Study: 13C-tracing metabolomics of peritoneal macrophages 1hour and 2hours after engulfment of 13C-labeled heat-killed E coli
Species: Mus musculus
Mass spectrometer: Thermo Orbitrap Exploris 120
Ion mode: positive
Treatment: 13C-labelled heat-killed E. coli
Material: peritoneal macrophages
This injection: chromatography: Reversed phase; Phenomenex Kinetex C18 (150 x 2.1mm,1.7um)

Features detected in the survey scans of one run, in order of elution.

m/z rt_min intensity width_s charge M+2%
578.273 2.11 5.5e4 4 - -
299.149 2.11 5.3e4 2 - -
572.358 2.11 4.5e4 1 - -
177.127 2.11 4.5e4 1 - -
352.291 2.12 6.5e5 21 - -
325.321 2.12 5.3e5 3 1 -
295.190 2.12 1.7e5 2 - -
517.291 2.12 1.5e5 2 - -
78.287 2.12 1.2e5 19 - -
499.280 2.12 1.0e5 2 - -
271.188 2.12 9.7e4 2 - -
542.323 2.12 8.4e4 2 - -
408.352 2.12 6.8e4 7 - -
515.275 2.12 6.8e4 1 - -
255.195 2.12 5.2e4 3 - -
79.029 2.12 4.9e4 8 - -
690.563 2.12 4.9e4 10 - -
214.145 2.12 4.7e4 9 - -
416.396 2.12 2.4e5 2 - -
814.548 2.12 1.7e5 2 1 -
815.698 2.12 1.6e5 24 - -
505.353 2.12 1.5e5 2 - -
184.073 2.12 1.2e5 16 - -
527.367 2.12 1.1e5 2 2 -
507.831 2.12 1.0e5 2 - -
444.368 2.12 9.2e4 2 - -
297.242 2.12 8.9e4 18 - -
731.607 2.12 8.9e4 19 1 -
414.390 2.12 6.3e4 1 - -
748.528 2.12 5.5e4 20 - -
784.586 2.13 3.6e5 21 - -
344.289 2.13 3.1e5 11 - -
746.570 2.13 2.2e5 22 - -
806.569 2.13 1.6e5 20 - -
422.324 2.13 1.1e5 2 - -
530.324 2.13 1.0e5 3 - -
538.387 2.13 8.6e4 6 - -
183.174 2.13 8.5e4 8 - -
130.098 2.13 5.8e4 2 - -
294.939 2.13 4.5e4 17 - -
110.071 2.13 6.8e5 1 - -
101.071 2.13 6.3e5 1 - -
99.056 2.13 6.0e5 1 - -
126.103 2.13 4.9e5 1 - -
140.082 2.13 4.4e5 1 - -
87.092 2.13 4.1e5 2 - -
352.793 2.13 3.2e5 16 2 -
97.076 2.13 2.7e5 1 - -
483.340 2.13 2.6e5 2 2 -
201.185 2.13 2.4e5 3 - -
122.071 2.13 2.1e5 2 - -
115.050 2.13 1.9e5 1 - -
76.039 2.13 1.8e5 2 - -
388.342 2.13 1.6e5 2 1 -
485.818 2.13 1.3e5 2 2 -
138.103 2.13 1.2e5 3 - -
253.264 2.13 1.1e5 5 - -
101.108 2.13 8.3e4 2 - -
660.485 2.13 6.8e4 5 - -
839.563 2.13 6.4e4 6 - -
410.324 2.13 6.0e4 2 - -
165.164 2.13 4.5e4 3 - -
461.327 2.14 2.8e5 2 2 -
463.805 2.14 1.8e5 2 2 -
300.290 2.14 1.8e5 2 - -
661.960 2.14 1.0e5 5 2 -
816.704 2.14 8.2e4 26 - -
443.277 2.14 7.2e4 1 - -
838.623 2.14 6.9e4 15 - -
683.973 2.14 5.9e4 6 - -
373.295 2.14 5.5e4 2 - -
770.567 2.14 5.2e4 9 - -
228.269 2.14 4.5e4 5 - -
439.314 2.14 3.4e5 2 2 -
78.175 2.14 3.1e5 20 - -
816.565 2.14 2.7e5 2 1 -
441.792 2.14 2.6e5 2 2 -
700.528 2.14 2.0e5 20 1 -
413.288 2.14 1.7e5 2 - -
137.133 2.14 1.4e5 2 - -
526.293 2.14 1.2e5 3 1 -
335.306 2.14 9.2e4 14 - -
860.595 2.14 8.2e4 1 - -
793.593 2.14 6.0e4 18 - -
821.526 2.14 5.3e4 1 - -
773.590 2.14 4.6e4 9 - -
726.561 2.15 4.3e5 32 - -
836.617 2.15 4.1e5 24 - -
417.301 2.15 2.8e5 2 2 -
659.482 2.15 2.3e5 3 2 -
419.779 2.15 2.1e5 2 2 -
720.555 2.15 1.5e5 19 - -
834.601 2.15 1.5e5 25 1 -
745.594 2.15 1.5e5 37 - -
398.842 2.15 1.4e5 19 - -
344.316 2.15 8.5e4 3 - -
717.591 2.15 6.2e4 19 - -
722.511 2.15 5.4e4 21 - -
805.556 2.15 5.2e4 21 - -
740.558 2.15 4.9e4 15 - -
